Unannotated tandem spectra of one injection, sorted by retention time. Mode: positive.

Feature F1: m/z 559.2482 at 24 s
1) 85.0279:11.2
2) 97.0273:10.3
3) 115.0387:16.2
4) 127.0389:11.2
5) 133.0506:23.9
6) 157.0480:7.6
7) 173.0923:16.0
8) 227.1020:7.1
9) 231.1348:41.8
10) 344.1832:100.0
11) 345.1870:18.7
12) 431.2162:8.4
13) 476.2243:69.1
14) 477.2289:22.7

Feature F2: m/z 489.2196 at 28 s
1) 132.0667:17.0
2) 195.0779:64.2
3) 196.0791:5.3
4) 213.0914:4.1
5) 223.0732:100.0
6) 224.0755:13.7
7) 232.1481:5.0
8) 294.1471:13.6
9) 295.1527:4.4
10) 322.1402:7.6

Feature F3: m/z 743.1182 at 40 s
1) 105.0695:13.9
2) 122.0971:12.8
3) 622.0298:100.0
4) 623.0306:16.2
5) 624.0358:4.3

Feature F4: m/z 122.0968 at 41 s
1) 77.0390:29.7
2) 79.0546:25.2
3) 80.0578:9.1
4) 95.0495:5.3
5) 103.0538:54.8
6) 104.0591:9.1
7) 105.0418:9.5
8) 105.0695:100.0
9) 106.0732:20.3

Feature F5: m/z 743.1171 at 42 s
1) 105.0700:16.9
2) 106.0724:4.7
3) 122.0962:17.3
4) 622.0291:100.0
5) 623.0319:17.5

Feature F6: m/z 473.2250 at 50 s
1) 116.0708:13.7
2) 195.0782:65.6
3) 196.0824:8.2
4) 213.0857:5.7
5) 223.0727:100.0
6) 224.0738:14.5
7) 232.1444:4.9
8) 294.1465:10.6
9) 322.1410:6.2

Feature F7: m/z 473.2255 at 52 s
1) 116.0705:13.8
2) 195.0778:68.8
3) 196.0827:7.0
4) 213.0878:4.0
5) 215.1404:4.1
6) 223.0731:100.0
7) 224.0763:15.9
8) 294.1470:10.0
9) 322.1416:9.4

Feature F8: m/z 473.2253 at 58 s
1) 116.0710:15.7
2) 195.0780:68.1
3) 196.0814:7.5
4) 213.0888:4.6
5) 223.0725:100.0
6) 224.0766:12.8
7) 232.1454:4.9
8) 294.1454:9.2
9) 322.1413:10.2

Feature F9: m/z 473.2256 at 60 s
1) 116.0708:14.0
2) 195.0777:75.2
3) 196.0810:4.5
4) 223.0729:100.0
5) 224.0770:12.0
6) 294.1481:9.7
7) 322.1410:9.3

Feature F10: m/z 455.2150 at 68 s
1) 116.0711:12.1
2) 195.0776:69.1
3) 196.0811:10.7
4) 223.0726:100.0
5) 224.0751:9.2
6) 232.1469:4.1
7) 294.1461:9.1

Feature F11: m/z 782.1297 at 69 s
1) 144.0816:100.0
2) 145.0850:16.2
3) 161.1081:21.0
4) 622.0290:21.3

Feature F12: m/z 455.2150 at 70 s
1) 116.0703:9.1
2) 195.0775:64.9
3) 196.0800:9.3
4) 223.0728:100.0
5) 224.0746:15.3
6) 294.1467:9.5

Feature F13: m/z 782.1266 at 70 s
1) 144.0817:100.0
2) 145.0851:9.7
3) 161.1085:16.7
4) 622.0305:17.1

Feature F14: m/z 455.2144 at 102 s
1) 129.0701:5.0
2) 133.0724:5.9
3) 166.0490:4.6
4) 195.0773:74.8
5) 196.0804:6.5
6) 213.0880:6.0
7) 223.0713:100.0
8) 224.0778:15.1
9) 294.1454:6.9
10) 300.0634:4.5
11) 322.1391:5.4

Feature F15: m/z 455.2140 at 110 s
1) 116.0703:15.1
2) 166.0500:6.0
3) 195.0774:78.2
4) 196.0796:14.4
5) 223.0726:100.0
6) 224.0764:19.1
7) 241.0807:4.5
8) 294.1457:12.6
9) 322.1419:8.1

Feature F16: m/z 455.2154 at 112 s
1) 116.0702:13.8
2) 195.0778:87.4
3) 196.0814:9.4
4) 213.0897:5.4
5) 223.0731:100.0
6) 224.0732:14.9
7) 294.1482:11.5
8) 322.1424:8.3

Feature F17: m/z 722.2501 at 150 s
1) 177.0551:100.0
2) 178.0592:11.6
3) 273.0777:4.5
4) 309.0988:39.0
5) 310.1013:9.6
6) 441.1372:11.8
7) 573.1810:4.6

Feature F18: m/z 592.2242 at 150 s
1) 132.0664:4.4
2) 137.0604:33.8
3) 177.0547:20.1
4) 179.0711:100.0
5) 180.0762:15.0
6) 311.1129:24.4

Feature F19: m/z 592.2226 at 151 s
1) 132.0662:4.8
2) 137.0599:32.3
3) 177.0555:48.2
4) 178.0593:6.4
5) 179.0712:100.0
6) 180.0749:10.0
7) 309.0975:9.0
8) 311.1118:19.1

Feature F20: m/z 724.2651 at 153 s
1) 115.0393:6.6
2) 132.0661:4.7
3) 133.0509:5.8
4) 137.0599:22.5
5) 177.0561:20.8
6) 179.0710:100.0
7) 180.0755:11.0
8) 293.1026:9.7
9) 309.0961:8.6
10) 311.1135:58.3
11) 312.1150:9.4
12) 460.1861:6.7
13) 592.2230:6.7
14) 724.2653:7.5

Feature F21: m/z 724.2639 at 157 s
1) 115.0394:8.3
2) 133.0514:6.8
3) 137.0598:28.8
4) 173.0920:7.3
5) 177.0572:50.4
6) 178.0584:9.3
7) 179.0708:100.0
8) 213.1255:10.3
9) 293.1064:7.0
10) 309.0962:30.6
11) 310.0997:8.4
12) 311.1118:62.5
13) 312.1114:11.3
14) 441.1362:6.9

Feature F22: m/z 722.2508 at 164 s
1) 115.0826:5.5
2) 129.1051:4.7
3) 133.0504:7.8
4) 173.0928:8.8
5) 177.0558:100.0
6) 178.0587:5.7
7) 204.0935:7.1
8) 291.0842:6.0
9) 295.1322:5.8
10) 309.0997:37.3
11) 310.0963:5.5
12) 408.1798:14.7
13) 441.1416:6.6
14) 622.0264:5.5

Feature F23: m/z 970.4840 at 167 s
1) 133.0495:8.2
2) 177.0560:56.5
3) 178.0593:9.4
4) 179.0702:8.8
5) 204.0883:9.9
6) 229.0699:7.1
7) 265.0942:11.3
8) 309.0976:100.0
9) 310.1024:12.6
10) 311.1136:54.8
11) 312.1231:8.9
12) 699.3483:7.0
13) 798.3804:9.2
14) 799.4056:8.6

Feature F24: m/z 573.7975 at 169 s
1) 137.0603:16.3
2) 145.0291:8.5
3) 173.0919:4.4
4) 177.0559:100.0
5) 178.0584:10.7
6) 179.0707:23.8
7) 187.1443:7.9
8) 309.0979:11.5

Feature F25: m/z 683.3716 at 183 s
1) 155.0823:15.2
2) 171.0786:26.3
3) 173.0923:31.2
4) 185.1299:15.0
5) 187.1077:17.7
6) 242.1533:17.9
7) 270.1469:43.8
8) 327.1697:22.0
9) 398.2036:100.0
10) 399.2088:24.3
11) 442.2301:65.6
12) 443.2309:14.2
13) 511.2907:17.1
14) 683.3659:14.7

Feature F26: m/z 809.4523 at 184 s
1) 212.1033:14.2
2) 283.1789:13.1
3) 311.1716:30.3
4) 315.1695:19.4
5) 329.1833:67.2
6) 330.1863:10.6
7) 380.1940:12.5
8) 382.2086:11.6
9) 481.2776:17.5
10) 526.2619:100.0
11) 527.2648:33.7
12) 639.3468:32.1
13) 640.3468:12.7
14) 809.4521:34.8

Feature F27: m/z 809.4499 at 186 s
1) 155.0829:8.7
2) 173.0935:8.6
3) 189.0885:7.9
4) 212.1038:7.7
5) 283.1775:11.4
6) 311.1742:17.0
7) 315.1680:7.5
8) 329.1832:39.4
9) 372.1866:8.9
10) 380.1954:8.3
11) 526.2629:100.0
12) 527.2643:28.5
13) 639.3483:14.8
14) 809.4520:19.4

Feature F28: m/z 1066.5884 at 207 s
1) 173.0928:23.6
2) 189.0875:12.7
3) 329.1853:29.1
4) 426.2326:20.2
5) 582.3219:11.9
6) 722.4159:27.1
7) 738.4105:49.0
8) 739.4200:20.6
9) 740.4059:12.3
10) 754.4100:46.2
11) 755.4093:19.8
12) 839.4211:11.9
13) 991.5577:13.4
14) 1066.5872:100.0

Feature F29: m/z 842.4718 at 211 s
1) 155.0831:13.5
2) 173.0926:29.4
3) 189.0869:26.9
4) 230.1174:14.6
5) 243.1525:14.8
6) 271.1408:15.1
7) 328.1633:15.3
8) 356.2280:17.6
9) 459.2622:20.6
10) 470.2781:17.0
11) 569.3472:15.0
12) 597.3328:13.9
13) 686.3814:13.5
14) 842.4720:100.0

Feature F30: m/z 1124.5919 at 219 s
1) 189.0887:14.0
2) 215.1394:73.4
3) 425.2764:50.6
4) 426.2863:16.8
5) 601.2630:16.9
6) 666.2712:15.8
7) 682.3234:13.8
8) 683.3057:58.4
9) 684.3097:17.1
10) 700.3252:93.2
11) 701.3295:32.3
12) 910.4589:42.0
13) 911.4592:20.5
14) 1124.5912:100.0

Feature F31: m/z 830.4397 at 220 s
1) 171.0768:14.2
2) 242.1521:17.0
3) 263.1402:28.7
4) 270.1461:21.7
5) 320.1638:30.6
6) 327.1663:19.6
7) 398.2051:12.5
8) 483.2926:16.2
9) 511.2874:24.2
10) 538.2892:11.4
11) 568.3106:13.5
12) 589.2983:100.0
13) 590.3038:34.7
14) 830.4396:39.3

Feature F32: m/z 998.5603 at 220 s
1) 173.0918:13.5
2) 189.0885:10.1
3) 230.1144:8.9
4) 356.2291:11.6
5) 413.2503:8.8
6) 441.2435:8.9
7) 558.3332:9.8
8) 569.3483:9.2
9) 579.3281:9.0
10) 597.3381:13.7
11) 615.3450:12.2
12) 824.4608:14.1
13) 842.4711:7.8
14) 998.5602:100.0

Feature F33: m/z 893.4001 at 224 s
1) 271.2066:14.6
2) 313.2173:11.9
3) 331.2281:100.0
4) 332.2309:23.8
5) 349.2391:40.3
6) 350.2418:10.8

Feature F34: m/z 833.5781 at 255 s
1) 353.2500:100.0
2) 354.2533:33.2
3) 355.2610:17.9
4) 356.2679:5.4
5) 371.2597:44.8
6) 372.2650:6.5
7) 373.2765:17.1
8) 389.2704:9.0

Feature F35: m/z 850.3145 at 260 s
1) 271.0618:16.0
2) 339.2702:8.0
3) 464.2843:100.0
4) 465.2880:28.4
5) 466.2874:7.0
6) 482.2946:7.6

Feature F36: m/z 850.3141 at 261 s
1) 271.0613:22.7
2) 272.0674:4.7
3) 339.2691:8.9
4) 345.0322:5.9
5) 363.0404:6.7
6) 464.2844:100.0
7) 465.2885:35.0
8) 466.2880:11.2
9) 482.2943:8.4
10) 579.0604:15.3
11) 597.0700:8.0

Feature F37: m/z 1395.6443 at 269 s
1) 109.0279:11.6
2) 127.0390:12.9
3) 163.0609:7.3
4) 169.0503:35.0
5) 187.0616:6.6
6) 229.0718:37.2
7) 230.0758:5.1
8) 289.0934:100.0
9) 290.0967:14.2
10) 421.3478:8.5
11) 439.3577:17.3
12) 440.3609:5.5
13) 457.3680:14.3
14) 458.3731:5.7

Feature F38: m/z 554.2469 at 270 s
1) 126.0233:11.3
2) 143.0846:6.1
3) 148.0049:8.8
4) 180.1034:7.1
5) 201.1631:8.1
6) 211.1454:7.5
7) 335.2294:6.2
8) 371.2616:7.3
9) 373.2740:8.1
10) 406.3055:6.2
11) 428.2059:6.2
12) 536.2335:13.5
13) 551.3517:11.1
14) 554.2479:100.0

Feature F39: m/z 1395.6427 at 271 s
1) 109.0283:4.9
2) 127.0394:13.8
3) 163.0621:9.8
4) 169.0506:23.5
5) 187.0620:11.0
6) 211.0614:7.2
7) 229.0722:51.7
8) 230.0765:7.5
9) 289.0934:100.0
10) 290.0949:11.7
11) 421.3477:9.5
12) 439.3601:15.5
13) 440.3615:6.3
14) 457.3681:16.6

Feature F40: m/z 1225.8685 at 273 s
1) 355.2649:77.8
2) 356.2685:20.1
3) 373.2752:100.0
4) 374.2786:27.1
5) 391.2861:20.6
6) 392.2893:4.9
7) 799.5693:5.9
8) 817.5811:9.8
9) 818.5852:5.0

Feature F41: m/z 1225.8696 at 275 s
1) 355.2645:71.5
2) 356.2701:16.9
3) 373.2751:100.0
4) 374.2779:14.4
5) 391.2853:12.2
6) 392.2893:5.8
7) 407.2794:9.8
8) 817.5683:4.6

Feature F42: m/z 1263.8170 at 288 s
1) 855.5291:100.0
2) 856.5322:53.1
3) 857.5347:15.6

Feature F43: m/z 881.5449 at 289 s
1) 247.1704:4.8
2) 337.2527:11.3
3) 353.2502:6.6
4) 355.2646:96.2
5) 356.2678:28.7
6) 357.2789:17.8
7) 358.2849:4.8
8) 371.2570:5.0
9) 373.2753:100.0
10) 374.2796:25.5

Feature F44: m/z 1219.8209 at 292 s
1) 271.1719:6.5
2) 335.2394:15.4
3) 353.2496:81.1
4) 354.2529:20.5
5) 355.2614:6.5
6) 371.2602:43.1
7) 372.2630:12.4
8) 389.2703:100.0
9) 390.2739:26.7
10) 391.2775:4.6
11) 407.2810:18.2
12) 795.5417:5.6
13) 813.5502:27.9
14) 814.5539:15.1

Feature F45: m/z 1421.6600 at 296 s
1) 109.0287:25.6
2) 127.0384:5.8
3) 141.0190:5.5
4) 169.0504:100.0
5) 170.0536:8.3
6) 211.0614:14.5
7) 271.0814:17.4
8) 331.1049:69.4
9) 332.1095:12.2
10) 421.3466:15.3
11) 439.3592:27.8
12) 440.3633:11.3
13) 457.3694:14.8
14) 458.3698:6.1

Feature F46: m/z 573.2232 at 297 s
1) 166.0874:21.3
2) 283.0618:20.9
3) 448.1407:100.0
4) 449.1443:28.7
5) 450.1478:4.5

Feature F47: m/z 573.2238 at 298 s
1) 136.0763:4.0
2) 166.0874:22.2
3) 167.0912:4.2
4) 182.0823:6.6
5) 283.0623:20.2
6) 337.2562:7.0
7) 448.1411:100.0
8) 449.1450:30.1
9) 450.1510:5.6
10) 518.3273:5.3

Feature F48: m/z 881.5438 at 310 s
1) 339.2697:4.4
2) 355.2650:100.0
3) 356.2687:26.1
4) 357.2798:54.3
5) 358.2838:13.2
6) 373.2753:75.2
7) 374.2789:21.3
8) 375.2859:4.7
9) 391.2850:4.2

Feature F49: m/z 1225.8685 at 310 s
1) 355.2651:53.7
2) 356.2685:13.5
3) 373.2756:100.0
4) 374.2791:26.6
5) 391.2861:7.6
6) 799.5717:8.4
7) 800.5750:4.3
8) 817.5818:29.3
9) 818.5854:15.4
10) 819.5886:4.3

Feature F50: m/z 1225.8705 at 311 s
1) 355.2653:58.3
2) 356.2683:14.9
3) 373.2758:100.0
4) 374.2792:27.7
5) 391.2863:7.7
6) 799.5723:8.5
7) 800.5756:4.6
8) 817.5828:28.1
9) 818.5859:15.1

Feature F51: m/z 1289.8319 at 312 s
1) 355.2653:54.0
2) 356.2688:13.8
3) 357.2787:5.8
4) 373.2757:100.0
5) 374.2792:26.3
6) 391.2863:8.5
7) 799.5719:7.3
8) 817.5822:24.3
9) 818.5859:12.8

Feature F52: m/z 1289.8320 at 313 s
1) 355.2653:53.6
2) 356.2688:14.0
3) 357.2784:5.8
4) 373.2758:100.0
5) 374.2794:26.0
6) 375.2828:4.0
7) 391.2864:8.5
8) 799.5712:7.2
9) 817.5823:23.1
10) 818.5850:12.1

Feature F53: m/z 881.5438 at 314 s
1) 339.2703:4.3
2) 355.2653:100.0
3) 356.2683:26.6
4) 357.2801:50.4
5) 358.2843:12.8
6) 373.2759:66.3
7) 374.2791:17.5

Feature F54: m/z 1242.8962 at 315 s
1) 355.2650:41.9
2) 356.2673:15.2
3) 373.2793:100.0
4) 374.2786:21.5
5) 391.2837:17.7
6) 392.2984:5.3
7) 426.3255:55.6
8) 427.3315:14.2
9) 431.2788:31.5
10) 432.2858:8.4
11) 441.3774:5.6
12) 817.5841:21.4
13) 818.5767:7.9
14) 839.5610:11.6

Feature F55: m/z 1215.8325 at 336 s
1) 821.5229:8.1
2) 823.5394:100.0
3) 824.5428:52.2
4) 825.5472:15.3

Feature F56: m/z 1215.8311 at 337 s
1) 819.5079:6.8
2) 820.5123:6.1
3) 821.5237:77.2
4) 822.5268:42.3
5) 823.5375:100.0
6) 824.5418:48.2
7) 825.5436:13.7

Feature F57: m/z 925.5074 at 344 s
1) 127.0392:13.2
2) 141.0186:16.1
3) 145.0503:30.2
4) 163.0611:10.5
5) 203.1802:10.1
6) 205.1604:6.9
7) 217.1969:12.7
8) 365.3222:7.5
9) 405.3522:23.4
10) 406.3552:8.5
11) 423.3644:100.0
12) 424.3672:36.2
13) 567.4044:6.9
14) 599.3952:7.9

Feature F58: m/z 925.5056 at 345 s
1) 127.0395:14.7
2) 141.0190:13.3
3) 145.0500:29.4
4) 163.0604:8.8
5) 177.1642:7.2
6) 201.1659:8.4
7) 217.1960:11.8
8) 365.3195:8.9
9) 405.3537:25.0
10) 406.3570:7.1
11) 423.3633:100.0
12) 424.3677:31.1
13) 567.4048:6.5
14) 599.3972:7.1

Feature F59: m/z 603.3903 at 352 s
1) 135.1160:9.6
2) 151.0764:28.5
3) 165.0929:100.0
4) 175.0759:12.9
5) 191.1095:12.9
6) 219.1411:13.7
7) 357.2810:69.9
8) 358.2860:18.8
9) 415.2815:26.2
10) 427.3599:35.0
11) 428.3628:15.2
12) 431.2457:27.8
13) 449.2572:52.0
14) 467.2670:10.5

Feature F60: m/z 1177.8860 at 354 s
1) 357.2805:100.0
2) 358.2841:26.8
3) 375.2915:10.9

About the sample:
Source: Acinonyx jubatus
Mass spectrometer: maXis
Material: feces
Health: healthy
Study: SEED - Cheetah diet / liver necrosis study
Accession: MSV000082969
